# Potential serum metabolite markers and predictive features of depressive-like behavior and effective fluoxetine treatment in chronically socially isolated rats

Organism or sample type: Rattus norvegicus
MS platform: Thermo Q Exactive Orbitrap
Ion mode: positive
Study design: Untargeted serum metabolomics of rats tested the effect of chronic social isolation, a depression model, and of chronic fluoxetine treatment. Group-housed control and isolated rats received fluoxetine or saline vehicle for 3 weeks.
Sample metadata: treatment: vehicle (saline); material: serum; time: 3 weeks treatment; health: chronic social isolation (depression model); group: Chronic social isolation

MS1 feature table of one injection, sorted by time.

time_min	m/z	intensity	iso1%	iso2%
5.82	414.3567	3.3e5	28	-
5.82	350.1200	1.5e5	-	-
5.82	208.0965	1.1e5	-	-
5.82	148.0714	9.2e4	-	-
5.82	412.3408	9.2e4	-	-
5.82	131.0449	7.2e4	-	-
5.82	445.2864	5.2e4	-	-
5.82	85.0257	3.6e4	-	-
5.82	83.0440	3.3e4	-	-
5.88	83.0575	6.5e5	-	-
5.88	127.0500	3.5e5	-	-
5.88	348.3104	5.5e4	-	-
5.93	398.3255	1.1e6	23	-
5.93	531.3087	5.5e5	35	-
5.93	514.2823	3.9e5	32	-
5.93	422.3252	1.8e5	-	-
5.93	209.1282	6.1e4	-	-
5.93	135.0915	4.8e4	-	-
5.93	126.0340	3.1e4	-	-
5.93	139.0863	3.1e4	-	-
5.99	147.0914	1.3e6	8	-
5.99	102.0660	9.3e5	-	-
5.99	181.0790	5.6e5	-	-
5.99	63.2740	4.1e5	-	-
5.99	396.3098	3.3e5	26	-
5.99	118.0649	2.6e5	-	-
5.99	164.0525	2.1e5	-	-
5.99	394.2940	1.8e5	29	-
5.99	171.0913	1.7e5	-	-
5.99	235.0892	1.3e5	-	-
5.99	154.1222	8.4e4	-	-
5.99	455.2666	8.3e4	-	-
5.99	496.2714	7.6e4	-	-
5.99	876.5553	3.9e4	-	-
5.99	131.0895	3.5e4	-	-
5.99	91.0582	3.4e4	-	-
6.04	370.2942	1.4e6	22	-
6.04	190.0495	1.0e6	7	-
6.04	271.0916	7.4e5	-	-
6.04	492.1851	5.2e5	-	-
6.04	386.3254	3.3e5	21	-
6.04	67.0417	2.7e5	-	-
6.04	122.0962	2.2e5	-	-
6.04	185.0706	9.3e4	-	-
6.04	83.0800	6.7e4	-	-
6.04	146.1172	6.3e4	-	-
6.04	182.0089	4.9e4	-	-
6.04	174.0759	2.8e4	-	-
6.04	96.0573	2.5e4	-	-
6.04	89.0425	2.5e4	-	-
6.04	61.0284	2.0e4	-	-
6.10	219.0971	1.4e6	10	-
6.10	219.1739	1.0e6	-	-
6.10	368.2785	1.0e6	27	-
6.10	276.1435	5.6e5	-	-
6.10	303.0702	3.6e5	14	-
6.10	174.1122	3.3e5	-	-
6.10	130.0497	3.2e5	-	-
6.10	118.1224	2.5e5	-	-
6.10	184.0601	1.6e5	-	-
6.10	258.1327	1.6e5	-	-
6.10	308.2209	1.2e5	-	-
6.10	222.1485	9.0e4	-	-
6.10	230.1384	8.8e4	-	-
6.10	82.0416	5.8e4	-	-
6.10	238.0740	5.4e4	-	-
6.10	73.5372	5.3e4	-	-
6.10	202.0705	5.0e4	-	-
6.10	103.9551	4.9e4	-	-
6.10	228.1588	4.7e4	-	-
6.10	85.0395	4.0e4	-	-
6.10	155.0812	4.0e4	-	-
6.15	316.1358	4.2e5	13	-
6.15	358.2941	2.8e5	-	-
6.15	128.1067	2.6e5	-	-
6.15	458.1677	1.9e5	22	33
6.15	127.0387	1.7e5	-	-
6.15	325.0521	1.5e5	-	-
6.15	83.0683	1.3e5	-	-
6.15	356.2784	7.0e4	-	-
6.15	156.0652	6.4e4	-	-
6.15	302.1746	4.7e4	-	-
6.15	167.1176	4.5e4	-	-
6.15	145.0605	3.6e4	-	-
6.15	183.0096	2.2e4	-	-
6.21	290.1227	7.4e4	-	-
6.21	365.1911	6.3e4	-	-
6.21	220.0813	5.4e4	-	-
6.21	226.0116	3.2e4	-	-
6.26	132.1017	1.3e6	-	-
6.26	176.1278	8.9e5	-	-
6.26	74.0963	8.0e5	-	-
6.26	86.0962	5.4e5	-	-
6.26	150.0911	5.0e5	-	-
6.26	113.1071	4.8e5	-	-
6.26	342.2630	4.6e5	18	-
6.26	235.1072	3.8e5	-	-
6.26	105.0422	3.2e5	-	-
6.26	156.1381	2.1e5	-	-
6.26	234.0675	1.9e5	-	-
6.26	185.0594	1.4e5	-	-
6.26	115.0535	1.2e5	-	-
6.26	63.0185	1.0e5	-	-
6.26	243.1488	9.7e4	-	-
6.26	168.0566	9.0e4	-	-
6.26	371.3703	7.8e4	-	-
6.26	742.5345	6.5e4	41	-
6.26	130.0609	6.3e4	-	-
6.26	212.1488	4.7e4	-	-
6.26	714.5022	4.6e4	-	-
6.26	294.2262	4.5e4	-	-
6.26	117.0738	4.4e4	-	-
6.26	67.0291	3.7e4	-	-
6.26	124.0755	3.6e4	-	-
6.26	124.0999	3.5e4	-	-
6.26	168.1227	3.1e4	-	-
6.26	136.1119	3.1e4	-	-
6.26	239.0961	3.0e4	-	-
6.26	144.1381	3.0e4	-	-
6.32	269.0946	6.0e5	13	-
6.32	174.1485	9.9e4	-	-
6.32	201.9906	6.4e4	-	-
6.32	690.5041	5.5e4	-	-
6.32	96.0441	4.8e4	-	-
6.32	740.5194	4.4e4	-	-
6.32	258.2056	4.2e4	-	-
6.32	366.2627	3.7e4	-	-
6.32	752.5551	3.7e4	-	-
6.32	278.0934	3.1e4	-	-
6.32	143.1177	2.8e4	-	-
6.37	116.1068	8.6e5	-	-
6.37	124.0868	1.3e5	-	-
6.37	171.1377	6.2e4	-	-
6.37	256.0726	6.0e4	-	-
6.37	69.0447	5.8e4	-	-
6.37	627.5323	5.1e4	-	-
6.37	768.5493	4.6e4	-	-
6.37	110.0599	3.9e4	-	-
6.37	369.3516	3.6e4	-	-
6.37	124.0585	3.5e4	-	-
6.37	107.0602	3.5e4	-	-
6.37	80.0367	3.2e4	-	-
6.37	251.0480	2.8e4	-	-
6.37	150.0578	2.8e4	-	-
6.37	199.9748	2.4e4	-	-
6.43	316.2473	1.1e6	17	-
6.43	160.0965	1.7e5	-	-
6.43	83.0736	6.9e4	-	-
6.43	105.0445	2.8e4	-	-
6.48	533.3242	1.0e6	-	-
6.48	191.0618	7.5e5	11	31
6.48	141.0098	4.2e5	-	-
6.48	74.0599	3.0e5	-	-
6.48	285.0895	2.8e5	-	-
6.48	118.0649	2.7e5	-	-
6.48	516.2976	2.6e5	-	-
6.48	143.0070	1.6e5	-	-
6.48	255.0914	1.6e5	-	-
6.48	63.5224	1.2e5	-	-
6.48	165.0462	1.1e5	-	-
6.48	210.0866	1.1e5	-	-
6.48	233.1281	9.3e4	-	-
6.48	182.0364	7.9e4	-	-
6.48	201.1676	6.8e4	-	-
6.48	258.1060	5.1e4	-	-
6.48	129.1021	4.1e4	-	-
6.48	257.0876	3.6e4	-	-
6.48	64.0216	3.4e4	-	-
6.48	452.8875	3.3e4	-	-
6.54	158.1536	4.0e5	-	-
6.54	358.1848	2.5e5	-	-
6.54	186.0671	2.2e5	-	-
6.54	220.0518	1.5e5	-	-
6.54	125.1071	1.5e5	-	-
6.54	97.0758	1.5e5	-	-
6.54	83.0401	9.8e4	-	-
6.54	83.0478	8.2e4	-	-
6.54	106.0524	7.7e4	-	-
6.54	111.0551	6.3e4	-	-
6.54	76.0392	5.9e4	-	-
6.54	175.0306	5.8e4	-	-
6.54	172.1328	5.7e4	-	-
6.54	133.0632	3.8e4	-	-
6.54	131.1622	3.3e4	-	-
6.54	139.0539	3.3e4	-	-
6.59	242.1741	7.8e5	-	-
6.59	142.1224	5.1e5	-	-
6.59	110.0198	5.0e5	-	-
6.59	658.2030	4.3e5	32	-
6.59	242.0650	3.8e5	-	-
6.59	436.1589	3.3e5	-	-
6.59	328.3199	2.3e5	-	-
6.59	128.0703	1.8e5	-	-
6.59	312.2158	1.5e5	-	-
6.59	542.1409	1.1e5	-	-
6.59	381.0283	9.9e4	-	-
6.59	172.0963	9.4e4	-	-
6.59	240.0364	9.0e4	-	-
6.59	197.0497	7.8e4	-	-
6.59	240.1168	6.6e4	-	-
